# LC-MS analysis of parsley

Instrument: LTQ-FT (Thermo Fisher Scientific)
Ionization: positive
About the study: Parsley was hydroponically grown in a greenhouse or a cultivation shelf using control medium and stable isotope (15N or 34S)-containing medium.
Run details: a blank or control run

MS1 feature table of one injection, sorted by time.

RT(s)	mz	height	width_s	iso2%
307	324.2067	1.9e4	77	-
309	249.2059	1.0e4	21	-
312	391.2837	2.1e4	9	-
363	391.2838	2.5e4	91	-
430	391.2838	2.1e4	106	-
515	391.2838	2.0e4	151	-
515	436.3416	1.2e4	286	-
560	581.5750	1.1e4	9	-
631	226.9513	1.2e4	13	-
633	498.9008	2.1e4	11	-
633	430.9132	2.0e4	11	-
633	362.9260	2.0e4	11	-
633	634.8753	1.9e4	11	-
633	294.9387	1.9e4	11	-
633	566.8879	1.8e4	11	-
633	271.1877	1.5e4	20	-
633	702.8625	1.5e4	11	-
633	770.8496	1.1e4	9	-
633	838.8374	1.0e4	9	-
660	324.2067	1.0e4	34	-
732	391.2838	1.9e4	74	-
743	391.2838	1.8e4	9	-
743	324.2067	1.1e4	125	-
774	360.1497	1.7e4	13	-
794	391.2838	1.9e4	56	-
825	581.5931	1.4e4	15	-
825	264.0036	1.4e4	6	-
825	650.0131	1.2e4	13	-
825	526.2048	1.1e4	15	-
834	436.3416	1.4e4	59	-
857	391.2838	2.0e4	214	-
1039	391.2837	1.6e4	13	-
1066	391.2838	1.9e4	227	-
1146	324.2067	1.2e4	434	-
1173	581.6061	1.0e4	15	-
1248	324.2067	1.1e4	13	-
1275	324.2067	1.1e4	158	-
1478	391.2837	1.8e4	218	-
1504	324.2067	1.0e4	22	-
1574	324.2067	1.0e4	105	-
1610	391.2838	1.8e4	157	-
1616	324.2067	1.1e4	139	-
1648	436.3416	1.1e4	446	-
1654	391.2837	1.9e4	25	-
1722	436.3416	1.2e4	83	-
1842	391.2838	2.0e4	179	-
2014	436.3417	1.2e4	830	-
2169	344.2275	1.2e4	20	-
2256	388.2537	2.1e4	18	-
2282	324.2068	1.1e4	403	-
2337	432.2799	2.3e4	18	-
2403	476.3059	2.7e4	16	-
2461	520.3322	2.9e4	18	-
2516	564.3582	2.5e4	16	-
2565	608.3845	2.2e4	16	-
2574	233.1857	1.5e4	11	-
2576	188.1271	1.4e4	9	-
2581	233.1858	1.9e4	20	-
2585	188.1280	2.5e4	22	-
2585	188.1276	2.3e4	22	-
2587	233.1859	1.7e4	11	-
2608	652.4103	1.7e4	16	-
2614	391.2838	2.2e4	768	-
2656	266.2324	1.1e4	71	-
2799	391.2840	2.2e4	1764	-
2970	341.2433	1.2e4	21	-
3195	224.1854	1.7e4	23	-
3199	224.1856	1.5e4	20	-
3251	266.2324	1.1e4	475	-
3329	528.3639	2.4e4	18	-
3523	325.2483	2.3e4	22	4
3726	244.1907	1.2e4	9	-
3744	244.1907	5.9e4	20	-
3780	266.2325	1.2e4	904	-
3818	249.2059	1.0e4	34	-
4051	318.3001	1.0e4	18	-
4165	249.2060	1.0e4	24	-
4171	343.2661	1.0e4	13	-
4180	266.2325	1.1e4	80	-
4185	343.2661	1.0e4	47	-
4189	228.1955	1.1e4	13	-
4198	228.1958	3.2e4	11	-
4213	228.1958	5.8e4	29	-
4253	343.2662	1.1e4	22	-
4271	343.2661	1.1e4	20	-
4300	343.2661	1.1e4	60	-
4304	376.2876	1.0e4	292	-
4313	249.2060	1.6e4	95	-
4344	249.2060	2.2e4	31	-
4355	811.3090	4.3e4	25	13
4355	795.3356	3.0e4	25	17
4355	488.2644	1.2e4	23	-
4355	404.2000	1.2e4	32	-
4355	581.6246	1.1e4	21	-
4357	404.2062	5.7e5	26	2
4357	387.1799	4.2e5	23	2
4357	790.3795	2.7e5	23	12
4357	432.2381	2.4e4	32	7
4357	526.2366	1.1e4	17	-
4359	418.2225	3.1e4	36	-
4359	425.1361	1.8e4	40	-
4359	285.1332	1.3e4	25	-
4361	650.0585	1.1e4	11	-
4366	249.2060	6.2e4	35	-
4366	253.0860	4.4e4	6	-
4372	266.2325	8.7e4	41	-
4372	639.2585	3.8e4	16	-
4376	253.0856	9.3e5	8	-
4376	409.1621	2.4e4	48	-
4376	581.6159	1.5e4	12	-
4376	271.1879	1.2e4	41	-
4378	581.6450	1.6e4	6	-
4380	253.0802	1.5e4	14	-
4388	255.0914	7.1e4	25	-
4388	255.0901	3.6e4	14	-
4388	1105.0658	3.5e4	12	-
4388	690.6779	2.7e4	16	-
4388	736.7210	2.7e4	16	-
4388	613.9370	2.6e4	14	-
4388	581.5924	1.5e4	12	-
4388	789.3410	1.4e4	14	-
4390	581.6338	6.0e4	14	-
4390	526.2424	5.3e4	6	-
4390	613.9450	4.2e4	12	-
4390	480.4822	3.5e4	18	-
4390	850.0723	3.2e4	6	-
4390	526.2550	2.9e4	8	-
4390	1348.9237	2.8e4	21	-
4390	552.5536	2.7e4	12	-
4390	1353.9981	2.7e4	23	-
4390	442.0444	2.6e4	18	-
4390	650.0728	2.4e4	17	-
4390	789.3542	2.3e4	8	-
4390	613.9572	1.9e4	20	-
4390	253.0729	1.1e4	20	-
4390	315.7463	1.1e4	14	-
4390	381.0711	1.0e4	18	-
4392	253.0796	7.5e4	12	-
4392	526.2199	7.3e4	8	-
4392	562.9522	6.7e4	25	-
4392	964.8268	6.3e4	27	-
4392	614.7400	6.0e4	25	-
4392	776.7180	5.9e4	20	-
4392	517.7186	5.8e4	27	-
4392	959.6827	5.8e4	25	-
4392	750.2051	5.5e4	25	-
4392	612.6475	5.4e4	25	-
4392	967.4196	5.3e4	25	-
4392	480.4626	4.8e4	21	-
4392	613.9214	4.8e4	17	-
4392	748.6451	4.5e4	25	-
4392	673.2230	4.4e4	25	-
4392	677.0212	4.0e4	25	-
4392	526.2335	3.8e4	35	-
4392	650.0500	3.6e4	20	-
4392	846.0706	3.5e4	27	-
4392	658.1626	3.4e4	18	-
4392	442.0267	3.2e4	22	-
4392	674.4841	3.2e4	25	-
4392	520.3379	3.1e4	23	-
4392	560.7598	3.1e4	25	-
4392	520.7141	3.1e4	25	-
4392	520.4634	3.0e4	25	-
4392	481.1350	3.0e4	25	-
4392	562.0733	3.0e4	25	-
4392	409.2864	2.9e4	25	-
4392	482.1015	2.9e4	25	-
4392	517.3468	2.8e4	23	-
4392	519.2122	2.7e4	27	-
4392	480.4757	2.7e4	16	-
4392	615.7916	2.7e4	25	-
4392	517.9669	2.6e4	21	-
4392	610.5694	2.3e4	23	-
4392	381.0553	2.3e4	18	-
4392	356.4745	2.1e4	16	-
4392	442.0390	1.9e4	35	-
4392	561.6347	1.9e4	33	-
4392	516.9751	1.8e4	29	-
4392	562.5125	1.8e4	27	-
4392	519.5870	1.6e4	27	-
4392	517.4705	1.6e4	31	-
4392	356.4819	1.5e4	8	-
4392	346.3310	1.5e4	14	-
4392	480.1724	1.4e4	25	-
4392	255.4816	1.3e4	20	-
4394	253.0827	2.8e5	23	-
4394	650.0259	6.7e4	21	-
4394	480.4553	4.3e4	23	-
4394	850.0283	3.9e4	14	-
4394	650.1766	3.9e4	21	-
4394	675.7504	3.7e4	25	-
4394	442.0186	2.8e4	18	-
4394	518.7133	2.2e4	23	-
4394	750.9877	2.0e4	25	-
4394	837.2165	1.8e4	27	-
4394	1129.4065	1.7e4	29	-
4394	356.4700	1.6e4	27	-
4394	190.5277	1.4e4	20	-
4394	442.0123	1.2e4	18	-
4396	505.1640	2.7e6	18	5
4396	526.2110	6.5e4	20	-
4396	409.2777	2.3e4	18	-
4396	650.0860	2.0e4	14	-
4396	251.9035	1.8e4	19	-
4396	251.9079	1.5e4	21	-
4396	251.9054	1.4e4	21	-
4396	254.2776	1.4e4	15	-
4396	254.0925	1.0e4	25	-
4397	253.0855	1.2e7	23	1
4397	254.0891	1.3e6	25	1
4397	505.1540	1.0e5	18	-
4397	561.1970	5.3e4	25	-
4397	613.9098	5.2e4	16	-
4397	563.8340	4.9e4	25	-
4397	1122.3634	4.6e4	23	-
4397	552.5270	4.2e4	10	-
4397	690.6455	4.0e4	16	-
4397	776.2166	3.7e4	20	-
4397	483.0720	3.5e4	23	-
4397	777.2194	3.3e4	16	-
4397	518.8380	2.5e4	29	-
4397	671.9662	2.5e4	27	-
4397	518.9626	2.2e4	25	-
4397	481.7789	2.1e4	25	-
4397	613.8936	1.9e4	14	-
4397	518.5890	1.8e4	25	-
4397	1118.8741	1.8e4	16	-
4397	960.9641	1.7e4	21	-
4397	516.2338	1.7e4	20	-
4397	659.1659	1.7e4	20	-
4397	613.6920	1.6e4	25	-
4397	518.0915	1.5e4	25	-
4397	516.8509	1.3e4	22	-
4399	843.0984	7.8e4	25	-
4399	962.2478	6.6e4	25	-
4399	1120.6169	5.3e4	23	-
4399	1124.1156	4.6e4	25	-
4399	747.0913	4.4e4	25	-
4399	560.3235	4.4e4	25	-
4399	1127.6369	4.2e4	27	-
4399	1125.8736	3.5e4	23	-
4399	650.6782	3.4e4	18	-
4399	1004.5868	2.9e4	17	-
4399	409.2902	2.8e4	16	-
4399	1227.8142	2.4e4	16	-
4399	520.9655	2.2e4	29	-
4399	840.1468	2.2e4	21	-
4399	450.5052	2.1e4	23	-
4399	425.0290	2.1e4	25	-
4399	751.7713	2.0e4	23	-
4399	479.8525	2.0e4	25	-
4399	483.7211	2.0e4	25	-
4399	334.8720	2.0e4	18	-
4399	480.7068	1.9e4	22	-
4399	356.4783	1.9e4	16	-
4399	315.7389	1.7e4	12	-
4399	844.0867	1.5e4	31	-
4399	448.5403	1.4e4	29	-
4399	745.5436	1.3e4	29	-
4399	958.4053	1.3e4	12	-
4399	564.1287	1.3e4	10	-
4399	190.5329	1.2e4	21	-
4399	253.0931	1.2e4	20	-
4401	581.6161	8.3e4	14	-
4401	526.2256	7.5e4	12	-
4401	650.0389	7.2e4	18	-
4401	1381.2756	5.2e4	21	-
4401	613.9276	5.0e4	16	-
4401	736.7085	5.0e4	16	-
4401	690.6660	5.0e4	14	-
4401	480.4679	4.9e4	12	-
4401	552.5357	4.1e4	21	-
4401	1105.0362	3.8e4	21	-
4401	266.2325	3.7e4	14	-
4401	850.0430	3.7e4	14	-
4401	839.1678	3.6e4	23	-
4401	841.1286	3.5e4	25	-
4401	442.0317	3.5e4	16	-
4401	847.0662	3.1e4	25	-
4401	480.4927	3.0e4	27	-
4401	789.3269	2.8e4	23	-
4401	845.0775	2.5e4	23	-
4401	1343.8882	2.4e4	29	-
4401	920.8755	2.4e4	12	-
4401	611.6066	2.3e4	23	-
4401	966.1213	2.2e4	23	-
4401	502.3067	2.2e4	20	-
4401	381.0621	2.2e4	15	-
4401	518.3399	2.0e4	27	-
4401	957.1320	1.8e4	23	-
4401	558.5837	1.6e4	12	-
4401	559.8871	1.6e4	8	-
4401	315.7336	1.5e4	20	-
4401	521.0913	1.4e4	33	-
4401	190.5308	1.3e4	23	-
4401	409.2986	1.2e4	16	-
4401	394.6715	1.2e4	14	-
4404	526.2010	2.1e4	18	-
4404	605.0892	1.6e4	23	-
4404	448.2608	1.1e4	14	-
4404	502.3186	1.0e4	12	-
4405	526.2135	5.9e4	8	-
4405	613.9146	4.5e4	8	-
4405	480.4485	1.2e4	10	-
4407	613.9317	1.9e4	14	-
4407	650.1777	1.1e4	12	-
4409	650.0588	2.6e4	25	-
4409	526.2398	2.5e4	15	-
4409	249.2058	2.3e4	12	-
4409	736.7323	1.8e4	28	-
4409	1112.4629	1.0e4	20	-
4411	581.6199	2.6e4	14	-
4411	480.4720	1.8e4	10	-
4411	850.0669	1.2e4	17	-
4411	343.2661	1.0e4	73	-
4415	253.0856	2.2e6	10	-
4417	249.2059	2.3e4	16	-
4419	341.2505	1.2e4	53	-
4427	343.2661	1.2e4	26	-
4429	249.2061	2.0e4	86	-
4429	391.2843	2.0e4	1115	-
4433	277.1797	4.7e4	25	-
4435	262.1437	1.6e4	25	-
4440	581.6362	1.0e4	8	-
4461	387.1800	1.6e4	28	-
4461	343.2661	1.2e4	13	-
4480	343.2661	1.3e4	13	-
4480	327.2712	1.3e4	114	-
4508	620.3639	1.2e4	18	-
4521	249.2060	1.7e4	48	-
4528	341.2506	1.1e4	71	-
4530	327.2712	1.3e4	15	-
4543	327.2711	1.3e4	11	-
4549	341.2506	1.1e4	39	-
4552	327.2712	1.3e4	33	-
4554	343.2662	1.4e4	104	-
4576	341.2505	1.2e4	13	-
4584	249.2060	1.5e4	13	-
4598	341.2506	1.2e4	37	-
4613	343.2661	1.6e4	28	-
4613	327.2713	1.5e4	50	-
4635	399.3945	1.1e4	18	-
4642	316.2846	1.8e4	18	-
4644	332.3310	1.1e4	9	-
4646	343.2661	1.5e4	9	-
4655	343.2661	1.4e4	9	-
4666	343.2662	1.4e4	13	-
4666	341.2506	1.2e4	66	-
4681	249.2061	1.4e4	22	-
4693	327.2713	1.5e4	75	-
4695	249.2061	1.4e4	40	-
4695	341.2506	1.2e4	18	-
4703	358.3679	3.3e4	18	-
4714	343.2662	1.7e4	62	-
4723	314.3417	1.4e4	13	-
4741	374.3627	3.7e4	18	-
4741	249.2060	1.4e4	26	-
4743	581.5979	1.0e4	24	-
4761	327.2713	1.8e4	64	-
4763	249.2060	1.4e4	24	-
4767	253.0859	1.0e4	97	-
4772	327.2713	1.8e4	11	-
4774	341.2506	1.3e4	75	-
4783	341.2505	1.4e4	9	-
4805	343.2662	2.0e4	77	-
4805	327.2713	1.7e4	11	-
4820	341.2506	1.4e4	35	-
4823	249.2061	1.4e4	60	-
4825	376.2876	1.3e4	435	-
4847	341.2506	1.6e4	51	-
4847	249.2061	1.5e4	38	-
4851	487.2972	1.6e4	155	-
4860	504.3238	1.5e4	173	-
4885	327.2713	2.0e4	109	-
4898	266.2326	1.4e4	580	-
4905	341.2506	1.5e4	53	-
4922	327.2713	1.8e4	9	-
4929	343.2662	1.1e4	55	-
4945	327.2713	2.2e4	40	-
4951	341.2506	1.4e4	18	-
4960	341.2506	1.4e4	11	-
4976	341.2506	1.5e4	24	-
4984	327.2713	2.4e4	20	-
4998	341.2506	1.4e4	16	-
5005	343.2662	1.1e4	33	-
5009	341.2506	1.4e4	11	-
5036	249.2061	1.4e4	114	-
5038	327.2713	2.3e4	44	-
5045	376.2877	1.4e4	209	-
5061	327.2713	2.5e4	21	-
5070	341.2506	1.1e4	20	-
5074	327.2713	2.5e4	13	-
5083	249.2061	1.3e4	20	-
5085	280.2635	1.5e4	27	-
5099	249.2061	1.4e4	38	-
5123	327.2713	2.8e4	64	-
5123	341.2507	1.1e4	42	-
5141	345.2819	1.1e4	210	-
5150	327.2713	2.7e4	27	-
5163	249.2061	1.3e4	29	-
